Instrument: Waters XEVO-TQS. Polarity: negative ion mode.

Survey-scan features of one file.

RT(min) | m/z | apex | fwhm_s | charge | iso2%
9.31 | 154.798 | 2.9e6 | 16 | - | -
9.31 | 207.744 | 1.4e6 | 29 | - | -
9.31 | 194.491 | 1.3e6 | 11 | - | -
9.35 | 197.116 | 3.3e6 | 16 | - | -
9.35 | 150.573 | 1.9e6 | 11 | - | -
9.35 | 340.005 | 1.8e6 | 29 | - | -
9.35 | 118.625 | 1.6e6 | 18 | - | -
9.35 | 292.633 | 1.6e6 | 53 | - | -
9.35 | 340.133 | 1.3e6 | 21 | - | -
9.40 | 94.808 | 6.0e6 | 90 | - | -
9.40 | 95.064 | 5.9e6 | 121 | - | -
9.40 | 94.424 | 3.0e6 | 55 | - | -
9.40 | 269.010 | 2.4e6 | 40 | - | -
9.40 | 292.889 | 2.0e6 | 55 | - | -
9.40 | 118.561 | 1.9e6 | 37 | - | -
9.40 | 136.808 | 1.2e6 | 24 | - | -
9.40 | 303.195 | 1.0e6 | 16 | - | -
9.44 | 94.872 | 5.5e6 | 116 | - | -
9.44 | 126.116 | 2.0e6 | 26 | - | -
9.44 | 281.173 | 1.9e6 | 40 | - | -
9.49 | 94.744 | 6.1e6 | 100 | - | -
9.49 | 95.320 | 2.6e6 | 53 | - | -
9.49 | 154.478 | 1.1e6 | 24 | - | -
9.53 | 119.265 | 2.4e6 | 45 | - | -
9.53 | 632.348 | 2.2e6 | 11 | - | -
9.53 | 76.945 | 2.0e6 | 69 | - | -
9.53 | 207.872 | 1.6e6 | 45 | - | -
9.53 | 76.817 | 1.4e6 | 45 | - | -
9.53 | 196.988 | 1.2e6 | 29 | - | -
9.57 | 173.236 | 2.6e6 | 18 | - | -
9.57 | 134.695 | 2.0e6 | 26 | - | -
9.57 | 292.697 | 1.6e6 | 16 | - | -
9.57 | 294.361 | 1.2e6 | 18 | - | -
9.57 | 196.540 | 1.1e6 | 21 | - | -
9.62 | 95.000 | 7.9e6 | 90 | - | -
9.62 | 94.488 | 3.6e6 | 66 | - | -
9.62 | 77.137 | 2.6e6 | 71 | - | -
9.62 | 267.089 | 1.5e6 | 21 | - | -
9.66 | 479.555 | 1.7e6 | 29 | - | -
9.66 | 125.540 | 1.5e6 | 24 | - | -
9.71 | 94.616 | 6.9e6 | 63 | - | -
9.71 | 95.128 | 6.6e6 | 105 | - | -
9.71 | 212.673 | 2.5e6 | 26 | - | -
9.71 | 477.635 | 2.1e6 | 40 | - | -
9.71 | 340.517 | 1.7e6 | 45 | - | -
9.71 | 268.882 | 1.6e6 | 18 | - | -
9.71 | 154.734 | 1.6e6 | 34 | - | -
9.71 | 264.849 | 1.5e6 | 32 | - | -
9.71 | 280.789 | 1.1e6 | 32 | - | -
9.75 | 94.680 | 5.8e6 | 105 | - | -
9.75 | 119.073 | 2.6e6 | 169 | - | -
9.75 | 118.689 | 2.3e6 | 79 | - | -
9.75 | 227.014 | 1.3e6 | 24 | - | -
9.79 | 298.266 | 2.0e6 | 29 | - | -
9.79 | 216.707 | 2.0e6 | 21 | - | -
9.79 | 240.970 | 9.6e5 | 24 | - | -
9.84 | 217.027 | 1.8e6 | 21 | - | -
9.84 | 76.753 | 1.5e6 | 18 | - | -
9.84 | 253.326 | 1.4e6 | 26 | - | -
9.88 | 280.917 | 1.6e6 | 13 | - | -
9.93 | 76.689 | 2.4e6 | 29 | - | -
9.93 | 312.606 | 2.2e6 | 74 | - | -
9.93 | 312.926 | 1.9e6 | 79 | - | -
9.93 | 76.625 | 1.7e6 | 50 | - | -
9.93 | 340.901 | 1.7e6 | 63 | - | -
9.97 | 297.562 | 2.1e6 | 29 | - | -
9.97 | 123.491 | 2.0e6 | 76 | - | -
9.97 | 227.398 | 1.2e6 | 18 | - | -
10.01 | 326.818 | 2.1e6 | 32 | - | -
10.01 | 126.180 | 1.9e6 | 34 | - | -
10.01 | 340.709 | 1.6e6 | 24 | - | -
10.01 | 267.025 | 1.5e6 | 24 | - | -
10.01 | 280.853 | 1.3e6 | 16 | - | -
10.01 | 158.960 | 1.3e6 | 21 | - | -
10.06 | 313.374 | 1.8e6 | 55 | - | -
10.06 | 421.047 | 1.7e6 | 18 | - | -
10.06 | 212.993 | 1.4e6 | 24 | - | -
10.10 | 326.626 | 2.5e6 | 29 | - | -
10.10 | 420.855 | 1.9e6 | 18 | - | -
10.15 | 146.923 | 2.7e6 | 82 | - | -
10.15 | 146.859 | 2.3e6 | 45 | - | -
10.15 | 76.497 | 1.7e6 | 18 | - | -
10.15 | 266.769 | 1.7e6 | 21 | - | -
10.19 | 341.093 | 2.7e6 | 11 | - | -
10.19 | 147.115 | 2.7e6 | 24 | - | -
10.19 | 146.987 | 1.9e6 | 42 | - | -
10.19 | 264.977 | 1.8e6 | 29 | - | -
10.19 | 284.758 | 1.7e6 | 26 | - | -
10.19 | 269.266 | 1.7e6 | 13 | - | -
10.23 | 77.009 | 2.9e6 | 50 | - | -
10.23 | 180.215 | 2.3e6 | 42 | - | -
10.23 | 179.831 | 2.0e6 | 55 | - | -
10.23 | 241.162 | 1.7e6 | 24 | - | -
10.23 | 297.690 | 1.7e6 | 45 | - | -
10.23 | 341.413 | 1.6e6 | 13 | - | -
10.23 | 240.906 | 1.6e6 | 24 | - | -
10.28 | 479.683 | 2.8e6 | 34 | - | -
10.28 | 340.581 | 2.5e6 | 74 | - | -
10.28 | 180.151 | 2.0e6 | 13 | - | -
10.28 | 265.361 | 1.5e6 | 45 | - | -
10.32 | 281.237 | 3.2e6 | 224 | - | -
10.32 | 480.003 | 2.6e6 | 26 | - | -
10.32 | 451.774 | 2.6e6 | 55 | - | -
10.32 | 95.320 | 2.6e6 | 18 | - | -
10.32 | 76.881 | 2.5e6 | 84 | - | -
10.32 | 76.817 | 2.5e6 | 61 | - | -
10.32 | 340.837 | 2.1e6 | 124 | - | -
10.32 | 269.330 | 1.9e6 | 21 | - | -
10.32 | 76.561 | 1.6e6 | 84 | - | -
10.32 | 252.813 | 1.2e6 | 18 | - | -
10.32 | 119.329 | 1.2e6 | 16 | - | -
10.36 | 179.767 | 2.4e6 | 24 | - | -
10.36 | 118.753 | 2.4e6 | 79 | - | -
10.36 | 451.838 | 2.1e6 | 21 | - | -
10.36 | 269.010 | 2.1e6 | 29 | - | -
10.36 | 180.279 | 1.7e6 | 26 | - | -
10.36 | 420.983 | 1.5e6 | 24 | - | -
10.41 | 76.753 | 2.9e6 | 40 | - | -
10.45 | 327.266 | 3.5e6 | 208 | - | -
10.45 | 324.449 | 3.0e6 | 116 | - | -
10.45 | 281.173 | 2.8e6 | 21 | - | -
10.45 | 285.079 | 2.2e6 | 21 | - | -
10.45 | 341.285 | 1.9e6 | 13 | - | -
10.45 | 240.842 | 1.4e6 | 29 | - | -
10.50 | 226.950 | 2.5e6 | 63 | - | -
10.50 | 280.917 | 2.2e6 | 55 | - | -
10.50 | 146.795 | 2.1e6 | 55 | - | -
10.50 | 268.818 | 1.8e6 | 37 | - | -
10.50 | 285.207 | 1.3e6 | 26 | - | -
10.54 | 452.030 | 2.4e6 | 32 | - | -
10.54 | 146.667 | 1.9e6 | 29 | - | -
10.54 | 340.773 | 1.7e6 | 29 | - | -
10.58 | 312.478 | 3.7e6 | 87 | - | -
10.58 | 297.882 | 3.0e6 | 40 | - | -
10.58 | 281.301 | 2.3e6 | 50 | - | -
10.58 | 268.754 | 2.2e6 | 32 | - | -
10.58 | 140.521 | 2.1e6 | 16 | - | -
10.58 | 227.142 | 2.1e6 | 69 | - | -
10.58 | 146.731 | 2.0e6 | 95 | - | -
10.58 | 227.334 | 1.8e6 | 34 | - | -
10.58 | 264.785 | 1.6e6 | 53 | - | -
10.58 | 632.412 | 1.5e6 | 13 | - | -
10.63 | 284.566 | 6.1e6 | 126 | - | -
10.63 | 178.422 | 3.2e6 | 58 | - | -
10.63 | 227.270 | 2.4e6 | 45 | - | -
10.63 | 226.886 | 2.1e6 | 42 | - | -
10.63 | 421.944 | 1.8e6 | 16 | - | -
10.63 | 420.855 | 1.7e6 | 16 | - | -
10.67 | 313.310 | 2.3e6 | 134 | - | -
10.67 | 340.965 | 2.1e6 | 34 | - | -
10.67 | 421.304 | 2.0e6 | 63 | - | -
10.67 | 241.034 | 1.8e6 | 16 | - | -
10.72 | 179.959 | 3.9e6 | 55 | - | -
10.72 | 339.749 | 3.8e6 | 24 | - | -
10.72 | 179.511 | 3.2e6 | 148 | - | -
10.72 | 340.645 | 2.2e6 | 16 | - | -
10.72 | 267.089 | 2.2e6 | 37 | - | -
10.76 | 311.582 | 7.2e6 | 190 | - | -
10.76 | 297.498 | 3.4e6 | 50 | - | -
10.76 | 158.832 | 3.0e6 | 45 | - | -
10.76 | 180.215 | 2.2e6 | 29 | - | -
10.76 | 340.709 | 1.9e6 | 18 | - | -
10.76 | 240.778 | 1.8e6 | 24 | - | -
10.80 | 325.793 | 5.9e6 | 192 | - | -
10.80 | 312.798 | 2.8e6 | 50 | - | -
10.80 | 119.201 | 2.4e6 | 100 | - | -
10.80 | 119.009 | 2.3e6 | 84 | - | -
10.80 | 227.078 | 2.3e6 | 92 | - | -
10.80 | 312.734 | 2.0e6 | 47 | - | -
10.80 | 269.138 | 1.9e6 | 37 | - | -
10.80 | 172.916 | 1.8e6 | 24 | - | -
10.80 | 284.758 | 1.6e6 | 29 | - | -
10.80 | 265.297 | 1.5e6 | 45 | - | -
10.85 | 632.476 | 2.3e6 | 18 | - | -
10.85 | 241.098 | 2.2e6 | 34 | - | -
10.85 | 341.221 | 1.8e6 | 34 | - | -
10.85 | 179.703 | 1.6e6 | 40 | - | -
10.89 | 452.094 | 2.2e6 | 37 | - | -
10.94 | 227.014 | 2.8e6 | 119 | - | -
10.94 | 179.831 | 2.4e6 | 24 | - | -
10.94 | 280.661 | 2.2e6 | 18 | - | -
10.94 | 281.045 | 1.9e6 | 24 | - | -
10.94 | 576.532 | 1.9e6 | 34 | - | -
10.98 | 449.597 | 3.3e6 | 119 | - | -
10.98 | 118.689 | 1.8e6 | 26 | - | -
10.98 | 216.835 | 1.8e6 | 13 | - | -
11.02 | 281.173 | 3.4e6 | 116 | - | -
11.02 | 265.041 | 3.1e6 | 58 | - | -
11.02 | 118.945 | 2.8e6 | 119 | - | -
11.02 | 266.961 | 2.4e6 | 21 | - | -
11.02 | 480.451 | 2.3e6 | 26 | - | -
11.02 | 632.540 | 1.7e6 | 29 | - | -
11.02 | 420.919 | 1.4e6 | 16 | - | -
11.07 | 339.813 | 3.8e6 | 63 | - | -
11.07 | 479.491 | 3.1e6 | 211 | - | -
11.07 | 280.853 | 2.6e6 | 24 | - | -
11.07 | 212.993 | 2.4e6 | 42 | - | -
11.07 | 576.212 | 2.0e6 | 24 | - | -
11.07 | 269.266 | 1.9e6 | 29 | - | -
11.11 | 326.561 | 3.5e6 | 116 | - | -
11.11 | 141.289 | 2.6e6 | 24 | - | -
11.11 | 180.279 | 2.3e6 | 53 | - | -
11.11 | 421.111 | 1.9e6 | 37 | - | -
11.11 | 480.259 | 1.4e6 | 21 | - | -
11.16 | 296.666 | 7.2e6 | 105 | - | -
11.16 | 284.694 | 3.4e6 | 124 | - | -
11.16 | 632.476 | 2.8e6 | 21 | - | -
11.16 | 313.246 | 2.7e6 | 63 | - | -
11.16 | 421.176 | 2.5e6 | 29 | - | -
11.16 | 268.882 | 2.4e6 | 79 | - | -
11.16 | 341.285 | 2.3e6 | 13 | - | -
11.16 | 604.440 | 2.1e6 | 26 | - | -
11.16 | 451.902 | 2.1e6 | 16 | - | -
11.16 | 297.882 | 1.9e6 | 18 | - | -
11.16 | 480.515 | 1.6e6 | 34 | - | -
11.20 | 297.370 | 5.4e6 | 150 | - | -
11.20 | 312.990 | 2.8e6 | 121 | - | -
11.20 | 264.977 | 2.8e6 | 24 | - | -
11.20 | 151.405 | 2.8e6 | 79 | - | -
11.20 | 146.859 | 2.8e6 | 34 | - | -
11.20 | 269.202 | 2.6e6 | 74 | - | -
11.20 | 125.476 | 2.5e6 | 47 | - | -
11.20 | 119.137 | 2.4e6 | 148 | - | -
11.20 | 147.051 | 2.0e6 | 34 | - | -
11.20 | 147.115 | 1.9e6 | 29 | - | -
11.24 | 325.921 | 5.6e6 | 179 | - | -
11.24 | 478.979 | 4.5e6 | 119 | - | -
11.24 | 313.182 | 3.8e6 | 121 | - | -
11.24 | 313.118 | 2.9e6 | 158 | - | -
11.24 | 264.849 | 2.7e6 | 42 | - | -
11.24 | 312.542 | 2.3e6 | 179 | - | -
11.24 | 298.138 | 1.9e6 | 76 | - | -
11.24 | 173.172 | 1.8e6 | 40 | - | -
11.29 | 297.178 | 1.0e7 | 171 | - | -
11.29 | 77.137 | 3.5e6 | 32 | - | -
11.29 | 269.010 | 3.2e6 | 111 | - | -
11.29 | 326.946 | 2.8e6 | 182 | - | -
11.29 | 313.374 | 2.8e6 | 26 | - | -
11.29 | 227.270 | 2.6e6 | 61 | - | -
11.29 | 452.286 | 2.3e6 | 34 | - | -
11.29 | 479.683 | 2.2e6 | 63 | - | -
11.29 | 341.349 | 2.0e6 | 32 | - | -
11.29 | 253.005 | 1.9e6 | 55 | - | -
11.29 | 240.970 | 1.9e6 | 21 | - | -
11.29 | 452.222 | 1.9e6 | 34 | - | -
11.33 | 297.306 | 7.2e6 | 184 | - | -
11.33 | 146.795 | 3.2e6 | 18 | - | -
11.33 | 118.881 | 2.6e6 | 150 | - | -
11.33 | 451.838 | 2.5e6 | 79 | - | -
11.33 | 119.265 | 2.2e6 | 18 | - | -
11.33 | 269.330 | 1.8e6 | 24 | - | -
11.33 | 340.965 | 1.6e6 | 13 | - | -
11.37 | 241.098 | 3.5e6 | 21 | - | -
11.37 | 76.753 | 2.6e6 | 24 | - | -
11.37 | 253.133 | 1.9e6 | 34 | - | -
11.37 | 421.944 | 1.6e6 | 24 | - | -
11.37 | 285.271 | 1.6e6 | 29 | - | -
11.37 | 76.689 | 1.4e6 | 16 | - | -
11.42 | 477.635 | 2.9e6 | 161 | - | -
11.42 | 297.562 | 2.8e6 | 71 | - | -
11.42 | 209.984 | 2.4e6 | 32 | - | -
11.42 | 256.655 | 2.0e6 | 26 | - | -
11.42 | 281.365 | 2.0e6 | 76 | - | -
11.42 | 212.929 | 2.0e6 | 24 | - | -
11.42 | 576.596 | 1.8e6 | 29 | - | -
11.46 | 451.134 | 5.0e6 | 87 | - | -
11.46 | 62.283 | 3.2e6 | 221 | - | -
11.46 | 327.138 | 3.1e6 | 242 | - | -
11.46 | 326.754 | 2.8e6 | 76 | - | -
11.46 | 298.074 | 2.8e6 | 82 | - | -
11.46 | 326.818 | 2.4e6 | 55 | - | -
11.46 | 282.518 | 2.0e6 | 18 | - | -
11.46 | 157.103 | 1.8e6 | 16 | - | -
11.51 | 451.070 | 5.2e6 | 34 | - | -
11.51 | 340.453 | 3.8e6 | 100 | - | -
11.51 | 326.882 | 3.1e6 | 111 | - | -
11.51 | 227.206 | 2.8e6 | 116 | - | -
11.51 | 341.093 | 2.7e6 | 66 | - | -
11.51 | 420.983 | 2.6e6 | 24 | - | -
11.51 | 452.030 | 2.5e6 | 90 | - | -
11.51 | 312.606 | 2.3e6 | 92 | - | -
11.51 | 312.798 | 2.3e6 | 42 | - | -
11.51 | 216.771 | 2.3e6 | 18 | - | -
11.55 | 297.114 | 8.5e6 | 190 | - | -
11.55 | 327.202 | 3.2e6 | 129 | - | -
11.55 | 240.906 | 2.9e6 | 61 | - | -
11.55 | 312.670 | 2.7e6 | 76 | - | -
11.55 | 297.818 | 2.3e6 | 37 | - | -
11.55 | 299.162 | 1.8e6 | 21 | - | -
11.59 | 450.686 | 8.2e6 | 137 | - | -
11.59 | 327.010 | 3.1e6 | 171 | - | -
11.59 | 268.946 | 2.8e6 | 103 | - | -
11.59 | 118.817 | 2.7e6 | 166 | - | -
11.59 | 340.709 | 2.3e6 | 45 | - | -
11.59 | 269.138 | 2.1e6 | 47 | - | -
11.59 | 156.847 | 1.9e6 | 32 | - | -
11.59 | 297.690 | 1.9e6 | 58 | - | -
11.59 | 212.865 | 1.9e6 | 24 | - | -
11.64 | 151.405 | 2.9e6 | 16 | - | -
11.64 | 298.138 | 2.2e6 | 32 | - | -
11.68 | 479.427 | 3.6e6 | 206 | - | -
11.68 | 125.604 | 3.0e6 | 76 | - | -
11.68 | 269.074 | 2.9e6 | 82 | - | -
11.68 | 267.089 | 2.4e6 | 74 | - | -
11.68 | 252.877 | 2.3e6 | 32 | - | -
11.73 | 326.113 | 7.5e6 | 169 | - | -
11.73 | 241.226 | 2.9e6 | 124 | - | -
11.73 | 269.266 | 2.8e6 | 29 | - | -
11.73 | 340.517 | 2.8e6 | 182 | - | -
11.73 | 280.917 | 2.6e6 | 26 | - | -
11.73 | 451.966 | 2.2e6 | 26 | - | -
11.77 | 311.646 | 5.6e6 | 116 | - | -
11.77 | 326.690 | 3.6e6 | 79 | - | -
11.77 | 280.981 | 2.5e6 | 174 | - | -
11.77 | 341.029 | 2.3e6 | 47 | - | -
11.77 | 280.725 | 2.0e6 | 16 | - | -
11.77 | 365.035 | 1.9e6 | 34 | - | -
11.77 | 422.264 | 1.8e6 | 32 | - | -
11.77 | 253.133 | 1.7e6 | 34 | - | -
11.77 | 240.970 | 1.6e6 | 29 | - | -
11.81 | 178.422 | 3.4e6 | 53 | - | -
11.81 | 341.157 | 3.0e6 | 29 | - | -
11.81 | 340.965 | 2.3e6 | 58 | - | -
11.86 | 339.557 | 6.4e6 | 132 | - | -
11.86 | 479.171 | 4.1e6 | 203 | - | -
11.86 | 313.054 | 3.0e6 | 121 | - | -
11.86 | 281.430 | 2.9e6 | 29 | - | -
11.86 | 451.902 | 2.2e6 | 34 | - | -
11.86 | 337.060 | 2.2e6 | 16 | - | -
11.86 | 267.218 | 2.1e6 | 16 | - | -
11.86 | 264.913 | 1.9e6 | 18 | - | -
11.86 | 479.747 | 1.8e6 | 18 | - | -
11.86 | 227.334 | 1.7e6 | 26 | - | -
11.90 | 284.630 | 4.6e6 | 105 | - | -
11.90 | 312.862 | 2.6e6 | 100 | - | -
11.90 | 266.705 | 2.4e6 | 40 | - | -
11.90 | 298.266 | 2.2e6 | 42 | - | -
11.90 | 280.661 | 2.1e6 | 37 | - | -
11.90 | 241.162 | 2.1e6 | 79 | - | -
11.90 | 451.710 | 2.1e6 | 34 | - | -
11.90 | 340.645 | 1.9e6 | 34 | - | -
11.95 | 61.515 | 4.5e6 | 108 | - | -
11.95 | 280.853 | 3.3e6 | 116 | - | -
11.95 | 297.626 | 3.1e6 | 97 | - | -
11.95 | 253.197 | 2.8e6 | 87 | - | -
11.95 | 576.468 | 2.3e6 | 16 | - | -
11.95 | 266.833 | 2.2e6 | 87 | - | -
11.95 | 124.195 | 2.1e6 | 45 | - | -
11.95 | 140.457 | 1.9e6 | 21 | - | -
11.95 | 452.222 | 1.6e6 | 26 | - | -
11.99 | 326.626 | 2.9e6 | 121 | - | -
11.99 | 327.330 | 2.6e6 | 166 | - | -
11.99 | 452.350 | 2.1e6 | 66 | - | -
11.99 | 268.818 | 2.1e6 | 97 | - | -
11.99 | 227.398 | 1.5e6 | 21 | - | -
12.03 | 325.857 | 5.2e6 | 184 | - | -
12.03 | 118.881 | 3.2e6 | 42 | - | -
12.03 | 268.690 | 2.6e6 | 45 | - | -
12.03 | 252.813 | 1.9e6 | 24 | - | -
12.08 | 451.646 | 3.2e6 | 121 | - | -
12.08 | 576.148 | 1.7e6 | 29 | - | -
12.12 | 326.561 | 3.6e6 | 61 | - | -
12.12 | 297.562 | 3.1e6 | 79 | - | -
12.12 | 180.215 | 2.6e6 | 105 | - | -
12.12 | 313.374 | 2.2e6 | 74 | - | -
12.12 | 252.749 | 2.0e6 | 16 | - | -
12.17 | 340.069 | 4.6e6 | 221 | - | -
12.17 | 313.246 | 2.6e6 | 63 | - | -
12.17 | 285.207 | 2.6e6 | 47 | - | -
12.17 | 119.073 | 2.4e6 | 66 | - | -
12.17 | 241.098 | 2.2e6 | 63 | - | -
12.17 | 297.818 | 2.1e6 | 29 | - | -
12.17 | 632.284 | 1.8e6 | 34 | - | -
12.17 | 366.955 | 1.5e6 | 21 | - | -
12.21 | 146.987 | 3.9e6 | 18 | - | -
12.21 | 61.451 | 3.5e6 | 42 | - | -
12.21 | 95.256 | 2.7e6 | 18 | - | -
12.21 | 313.310 | 2.3e6 | 21 | - | -
12.21 | 269.202 | 2.3e6 | 61 | - | -
12.21 | 327.394 | 2.2e6 | 90 | - | -
12.25 | 227.142 | 3.3e6 | 53 | - | -
12.25 | 281.365 | 1.7e6 | 37 | - | -
12.30 | 479.619 | 2.8e6 | 126 | - | -
12.30 | 269.138 | 2.4e6 | 87 | - | -
12.30 | 399.027 | 1.9e6 | 29 | - | -
12.30 | 147.051 | 1.7e6 | 32 | - | -
12.30 | 299.162 | 1.4e6 | 18 | - | -
12.34 | 146.923 | 2.8e6 | 111 | - | -
12.34 | 312.798 | 2.6e6 | 63 | - | -
12.34 | 119.137 | 2.5e6 | 63 | - | -
12.34 | 341.093 | 2.4e6 | 34 | - | -
12.34 | 312.734 | 1.9e6 | 63 | - | -
12.34 | 632.220 | 1.9e6 | 18 | - | -
12.38 | 146.859 | 3.6e6 | 37 | - | -
12.38 | 341.285 | 2.1e6 | 47 | - | -
12.38 | 269.266 | 2.0e6 | 37 | - | -
12.38 | 94.488 | 1.7e6 | 53 | - | -
12.38 | 479.939 | 1.7e6 | 26 | - | -
12.38 | 285.271 | 1.5e6 | 16 | - | -
12.43 | 451.582 | 3.7e6 | 74 | - | -
